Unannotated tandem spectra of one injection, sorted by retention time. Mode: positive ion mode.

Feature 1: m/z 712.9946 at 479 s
STRONG: 89.065	117.098	175.137	233.179	306.282	389.263	595.364	653.414	678.438	711.449.

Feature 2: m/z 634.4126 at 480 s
STRONG: 634.411. WEAK: 87.050	115.082	117.097	175.138	233.177	375.204	433.244	605.407	607.372.

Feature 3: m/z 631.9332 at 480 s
STRONG: 99.085	103.045	117.097	175.139	389.247	491.285	549.320	605.407	605.911	607.380.

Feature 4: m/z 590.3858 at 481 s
STRONG: 554.374	590.384. MEDIUM: 131.076	554.877	555.376. WEAK: 103.082	117.097	175.139	447.296	505.337.

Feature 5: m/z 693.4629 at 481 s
STRONG: 693.460. MEDIUM: 131.075	175.138	656.423	690.433	691.464. WEAK: 117.095	656.924	667.432	689.930.

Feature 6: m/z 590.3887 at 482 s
STRONG: 554.376	590.386. MEDIUM: 131.076	554.876	555.376. WEAK: 117.097	389.244	505.332	532.680	556.395.

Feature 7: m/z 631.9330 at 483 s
STRONG: 103.045	117.097	175.138	313.203	433.247	491.289	605.410	605.908	628.427	629.431.

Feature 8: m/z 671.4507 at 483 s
STRONG: 671.444. MEDIUM: 117.097	131.076	634.410	634.911	635.414	667.925. WEAK: 157.123	449.273	669.433.

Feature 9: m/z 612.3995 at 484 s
STRONG: 612.396. MEDIUM: 583.391. WEAK: 117.060	117.096	157.127	175.140	279.238	505.302	576.893	583.909.

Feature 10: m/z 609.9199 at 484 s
STRONG: 117.098	157.110	233.176	389.219	447.254	563.335	583.400	583.889	606.403	607.060.

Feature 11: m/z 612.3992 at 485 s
STRONG: 612.399. WEAK: 117.062	117.096	175.138	313.204	389.214	389.249	505.295	583.394	583.897.

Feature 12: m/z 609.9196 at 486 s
STRONG: 115.083	117.059	117.097	175.138	331.176	389.219	505.298	583.400	583.900	606.407.

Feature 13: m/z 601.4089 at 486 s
STRONG: 319.197	337.208. MEDIUM: 320.203	325.216	338.214	355.215	447.256	563.348	599.424. WEAK: 389.218.

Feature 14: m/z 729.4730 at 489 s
STRONG: 729.473. MEDIUM: 117.097	175.139. WEAK: 87.051	115.082	157.109	186.129	233.180	447.297	681.400.

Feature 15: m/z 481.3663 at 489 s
STRONG: 479.314	481.367.

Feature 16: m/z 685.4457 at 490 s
STRONG: 685.445. WEAK: 103.045	117.097	175.137	186.128	233.180	389.251	419.225	477.273	593.356.

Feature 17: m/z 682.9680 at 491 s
STRONG: 103.045	117.096	175.137	233.179	361.184	389.251	535.316	593.351	651.391	679.463.

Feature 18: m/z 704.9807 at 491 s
STRONG: 103.044	117.096	175.137	701.475	701.973. MEDIUM: 108.091	233.181	389.255	447.293	678.454.

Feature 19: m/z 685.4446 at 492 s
STRONG: 685.444. MEDIUM: 117.097. WEAK: 103.045	175.137	186.129	389.250	419.227	447.295	593.354	651.389.

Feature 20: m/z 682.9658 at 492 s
STRONG: 117.097	157.128	175.138	361.183	419.227	447.293	651.385	656.440	679.461	679.963.

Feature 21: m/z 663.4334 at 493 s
STRONG: 663.431. MEDIUM: 117.097. WEAK: 103.045	175.138	233.177	389.255	447.294	491.283	607.358	661.467.

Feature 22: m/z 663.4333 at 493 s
STRONG: 663.432. WEAK: 103.045	117.098	175.138	375.203	389.254	447.294	491.288	505.336	634.433.

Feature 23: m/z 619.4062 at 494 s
STRONG: 583.397	583.892	619.406. MEDIUM: 540.000	584.396. WEAK: 117.095	131.076	175.138	389.256	617.424.

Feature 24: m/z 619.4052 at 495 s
STRONG: 583.394	583.898	619.404. MEDIUM: 117.096	131.074	540.011	584.401. WEAK: 103.081	337.243	617.448.

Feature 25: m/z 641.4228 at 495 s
STRONG: 641.418. WEAK: 117.098	157.111	175.139	233.180	313.203	389.244	447.266	581.390	612.416.

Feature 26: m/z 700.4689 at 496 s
STRONG: 700.470. MEDIUM: 117.095	663.426. WEAK: 89.067	131.075	133.093	175.139	233.180	623.395	624.402.

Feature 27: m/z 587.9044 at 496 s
STRONG: 554.374	554.870. MEDIUM: 117.097	175.139	443.254	505.330	555.384	577.359	584.406	584.900.

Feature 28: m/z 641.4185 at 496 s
STRONG: 641.419. WEAK: 117.097	175.137	233.179	313.204	389.213	389.251	447.269	612.410	612.914.

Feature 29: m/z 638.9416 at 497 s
STRONG: 117.059	117.097	175.135	233.181	389.222	389.257	447.262	505.301	612.420	621.384.

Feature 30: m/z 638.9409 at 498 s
STRONG: 117.096	175.138	233.183	389.217	447.257	563.342	612.421	612.916	621.378	635.430.

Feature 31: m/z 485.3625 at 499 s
STRONG: 485.360. MEDIUM: 483.385.

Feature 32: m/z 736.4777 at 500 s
STRONG: 736.481. MEDIUM: 117.097	175.137. WEAK: 99.088	157.110	186.129	233.180	389.250	447.297	505.334.

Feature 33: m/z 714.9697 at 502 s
STRONG: 714.969. MEDIUM: 117.096. WEAK: 175.138	233.178	389.253	447.294	535.310	593.348	651.390	709.430.

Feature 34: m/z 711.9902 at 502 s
STRONG: 117.096	175.137	186.129	233.180	331.213	361.186	419.227	535.311	593.355	708.489.

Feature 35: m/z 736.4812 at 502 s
STRONG: 736.480. MEDIUM: 117.097	175.138. WEAK: 157.109	157.125	186.130	233.181	389.253	447.297	637.377.

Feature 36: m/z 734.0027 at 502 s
STRONG: 108.093	117.096	157.127	175.139	233.177	389.253	405.210	579.337	730.493	730.991.

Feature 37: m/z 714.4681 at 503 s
STRONG: 714.467. MEDIUM: 117.097. WEAK: 103.046	175.139	233.176	389.255	447.296	505.335	535.304	651.392.

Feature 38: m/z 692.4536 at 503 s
STRONG: 692.453. MEDIUM: 117.097. WEAK: 87.050	175.138	233.177	389.256	433.245	491.286	549.322	665.410.

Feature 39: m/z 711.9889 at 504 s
STRONG: 115.082	117.096	175.139	233.179	389.252	419.223	651.390	708.485	708.794	709.123.

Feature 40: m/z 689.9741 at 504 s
STRONG: 103.045	115.079	117.097	157.127	175.138	433.243	491.287	549.325	607.368	686.465.

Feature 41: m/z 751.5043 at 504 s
STRONG: 751.503. MEDIUM: 117.098. WEAK: 115.081	133.091	157.129	175.137	186.129	233.177	389.254	725.464.

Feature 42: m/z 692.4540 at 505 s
STRONG: 692.453. MEDIUM: 117.097. WEAK: 233.180	375.203	389.251	433.248	447.297	549.328	607.367	665.408.

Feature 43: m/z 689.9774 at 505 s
STRONG: 103.044	115.082	117.097	157.127	175.137	233.178	491.288	607.361	663.960	686.457.

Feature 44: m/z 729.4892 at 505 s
STRONG: 729.489. MEDIUM: 117.096	175.135	233.178	447.298	565.359. WEAK: 99.086	115.082	505.337	681.442.

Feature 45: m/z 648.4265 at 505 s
STRONG: 612.418	612.922	648.426. MEDIUM: 131.076	175.136	613.418	645.416	645.469	645.749	646.083.

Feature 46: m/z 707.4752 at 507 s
STRONG: 707.478. MEDIUM: 117.097	175.137. WEAK: 115.082	133.092	186.131	233.179	447.292	505.334	521.332.

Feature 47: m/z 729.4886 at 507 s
STRONG: 729.491. MEDIUM: 117.097	175.138	681.447. WEAK: 115.082	157.107	177.117	186.127	233.179	505.343.

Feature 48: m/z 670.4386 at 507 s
STRONG: 670.441. MEDIUM: 175.139. WEAK: 117.096	233.176	313.200	447.261	505.305	563.348	621.385	641.437.

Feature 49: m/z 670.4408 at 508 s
STRONG: 670.440. MEDIUM: 117.097. WEAK: 175.139	233.178	371.245	447.258	447.294	505.299	563.347	641.440.

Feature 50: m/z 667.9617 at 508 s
STRONG: 117.097	175.137	186.129	233.179	447.259	641.439	664.762	665.101	665.431	665.766.

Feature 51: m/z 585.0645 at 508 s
STRONG: 115.082	117.097	157.109	313.202	389.250	447.297	462.284	495.280	505.341	553.326.

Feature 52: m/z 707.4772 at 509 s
STRONG: 707.476. MEDIUM: 117.096	133.091	175.138	389.251. WEAK: 131.076	447.295	521.330	637.430	670.433.

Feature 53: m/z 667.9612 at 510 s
STRONG: 117.097	175.137	389.256	641.442	664.449	664.766	665.102	665.435	665.769. MEDIUM: 389.221.

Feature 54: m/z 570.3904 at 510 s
STRONG: 99.086	117.097	313.203	389.253	393.215	447.296	505.341	563.375	567.365	568.360.

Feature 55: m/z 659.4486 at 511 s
STRONG: 99.086	115.080	117.057	117.096	175.137	389.222	447.266	505.304	621.386	659.442.

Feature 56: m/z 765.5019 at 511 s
STRONG: 765.501. MEDIUM: 117.097. WEAK: 157.110	175.135	186.128	233.180	313.203	389.256	637.386	695.421.

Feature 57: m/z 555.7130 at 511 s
STRONG: 223.067	225.047	285.012	299.066	355.073	356.074. MEDIUM: 281.054	300.069	357.069	371.103.

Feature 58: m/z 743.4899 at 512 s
STRONG: 743.488. MEDIUM: 117.097	175.139. WEAK: 103.046	157.109	186.129	233.177	447.297	505.336	621.422.

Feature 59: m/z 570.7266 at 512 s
STRONG: 117.098	313.209	389.254	393.210	447.299	505.339	509.298	563.388	567.341	568.351.

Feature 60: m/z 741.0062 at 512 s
STRONG: 99.086	117.097	157.127	175.138	233.178	389.255	447.295	505.338	651.392	737.500.

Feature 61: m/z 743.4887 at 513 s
STRONG: 743.487. MEDIUM: 117.096	175.138. WEAK: 99.087	233.179	361.185	447.296	593.351	651.395	709.438.

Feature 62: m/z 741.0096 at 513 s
STRONG: 115.081	117.096	157.127	175.137	186.128	233.180	389.255	447.297	467.312	709.444.

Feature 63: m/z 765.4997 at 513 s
STRONG: 765.501. MEDIUM: 117.096	175.139	389.252. WEAK: 157.125	186.129	233.180	313.201	447.294	505.336.

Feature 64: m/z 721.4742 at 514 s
STRONG: 721.473. MEDIUM: 117.095	175.137. WEAK: 103.045	233.178	433.246	447.293	549.322	607.368	665.418.

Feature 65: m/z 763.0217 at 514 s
STRONG: 117.096	157.128	175.138	759.014	759.515	760.017. MEDIUM: 186.128	389.256	447.292	760.517.

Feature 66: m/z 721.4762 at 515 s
STRONG: 721.473. MEDIUM: 117.096	175.137. WEAK: 233.179	389.253	433.247	447.291	549.322	607.365	665.406.

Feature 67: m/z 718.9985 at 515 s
STRONG: 117.097	157.125	175.136	186.129	233.180	313.203	389.254	549.327	607.366	665.412.

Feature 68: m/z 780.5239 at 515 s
STRONG: 780.523. MEDIUM: 117.097	157.127	175.137	233.179	725.466	778.865. WEAK: 115.080	157.110	667.424.

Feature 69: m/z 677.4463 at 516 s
STRONG: 641.436	677.447. MEDIUM: 117.096	131.076	447.295	505.327	641.937	642.441	674.091	674.436.

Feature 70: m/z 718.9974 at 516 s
STRONG: 115.082	117.097	157.128	175.138	233.179	389.255	433.243	447.292	607.368	715.487.

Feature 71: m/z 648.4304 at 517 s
STRONG: 612.420	648.427. MEDIUM: 117.096	175.138	389.250	505.333	563.379	612.917	613.423	645.467.

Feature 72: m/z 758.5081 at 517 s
STRONG: 758.509. MEDIUM: 117.097	175.137	681.448. WEAK: 157.125	233.180	389.252	391.235	447.293	507.316.

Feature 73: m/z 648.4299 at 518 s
STRONG: 612.416	612.917	648.426. MEDIUM: 117.096	389.250	447.299	505.338	613.422	645.072	645.417.

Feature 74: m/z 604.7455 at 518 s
STRONG: 117.097	133.091	175.138	313.200	331.211	437.238	447.290	505.337	553.322	563.376.

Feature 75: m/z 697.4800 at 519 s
STRONG: 117.061	117.096	133.092	175.139	233.178	447.276	505.309	563.345	670.457	679.422.

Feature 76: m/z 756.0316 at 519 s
STRONG: 87.051	99.086	115.081	117.098	157.126	175.137	389.251	565.359	624.398	711.959.

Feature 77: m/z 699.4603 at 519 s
STRONG: 699.460. WEAK: 117.096	157.111	175.137	389.253	447.258	505.301	505.336	621.388	670.459.

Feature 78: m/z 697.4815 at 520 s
STRONG: 117.097	157.108	175.137	233.178	389.217	389.258	447.292	563.348	670.458	679.432.

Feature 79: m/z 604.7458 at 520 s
STRONG: 117.097	133.092	175.139	313.204	371.242	389.257	437.236	447.297	462.280	563.378.

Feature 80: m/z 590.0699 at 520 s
STRONG: 117.098	133.091	175.137	371.241	389.251	393.208	447.298	505.339	509.294	567.335.

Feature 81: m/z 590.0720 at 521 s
STRONG: 117.096	144.085	313.202	331.214	389.256	393.211	447.293	505.336	563.375	567.334.

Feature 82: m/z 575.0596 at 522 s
STRONG: 117.095	133.091	175.136	233.177	313.202	389.249	447.292	505.331	523.314	563.369.

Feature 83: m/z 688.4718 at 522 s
STRONG: 87.053	115.082	117.097	175.136	186.132	447.295	669.432	684.783	685.118	685.450.

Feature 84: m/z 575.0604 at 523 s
STRONG: 117.096	175.138	313.199	331.211	371.246	389.253	407.226	447.293	465.274	505.334.

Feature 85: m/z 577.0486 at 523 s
STRONG: 577.049. MEDIUM: 117.097	175.138	313.201	331.213	349.187	389.252	447.288	505.338	563.380.

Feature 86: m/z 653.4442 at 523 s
STRONG: 87.051	117.097	133.091	175.141	177.117	419.260	595.727	625.377	650.754	651.435.

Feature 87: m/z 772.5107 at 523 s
STRONG: 772.507. MEDIUM: 117.097	175.137	447.294. WEAK: 157.109	186.129	389.255	505.336	593.355	651.398.

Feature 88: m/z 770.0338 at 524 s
STRONG: 115.079	117.096	157.111	157.127	175.137	233.180	389.255	447.295	651.391	709.433.

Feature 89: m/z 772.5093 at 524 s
STRONG: 772.508. MEDIUM: 117.096	175.138	233.179	447.294. WEAK: 157.109	389.252	477.268	535.312	767.474.

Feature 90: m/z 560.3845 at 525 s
STRONG: 117.098	133.091	175.136	331.215	363.198	389.255	447.299	483.307	505.338	537.345.

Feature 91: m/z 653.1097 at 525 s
STRONG: 89.066	99.088	117.098	133.091	144.083	166.095	175.137	177.121	447.296	595.733.

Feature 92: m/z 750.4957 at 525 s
STRONG: 750.495. MEDIUM: 747.488	747.820	748.154. WEAK: 117.096	157.127	175.138	447.294	607.373	748.480.

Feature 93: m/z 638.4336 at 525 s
STRONG: 87.050	89.066	115.082	117.099	133.090	157.127	175.139	389.252	505.328	635.421.

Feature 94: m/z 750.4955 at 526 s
STRONG: 750.495. MEDIUM: 175.138	549.325	747.489	747.821	748.157. WEAK: 117.096	389.254	447.297	748.484.

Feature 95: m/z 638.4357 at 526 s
STRONG: 89.066	115.082	117.097	133.092	175.136	177.119	233.179	389.254	447.293	505.335.

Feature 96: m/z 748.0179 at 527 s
STRONG: 117.097	744.848	745.184	745.519	745.851. MEDIUM: 157.126	175.138	186.130	433.245	447.296.

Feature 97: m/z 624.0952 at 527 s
STRONG: 622.032. MEDIUM: 99.087	117.097	133.092	157.125	175.140	233.179	389.252	447.291	563.381.

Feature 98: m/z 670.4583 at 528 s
STRONG: 670.458. MEDIUM: 117.097	447.296	505.339. WEAK: 175.138	233.180	331.212	389.255	563.379	621.420.

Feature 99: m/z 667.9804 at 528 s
STRONG: 117.097	157.108	157.127	175.138	331.212	389.254	447.296	505.336	563.376	621.421.

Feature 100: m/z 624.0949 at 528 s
STRONG: 117.097	447.296	622.031. MEDIUM: 89.067	99.086	175.137	389.252	433.269	437.237	505.336.

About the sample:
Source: Mus musculus
Instrument: impact
Preparation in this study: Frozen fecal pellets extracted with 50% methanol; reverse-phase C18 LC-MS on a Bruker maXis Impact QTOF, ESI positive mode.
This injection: health: healthy; method: LC-MS C18 positive ESI, maXis Impact; infection phase: post; material: feces; time: day 64 post-infection; latitude and longitude as deposited: 32.84 N, 117.26 W; treatment: uninfected control; extract: 50% methanol
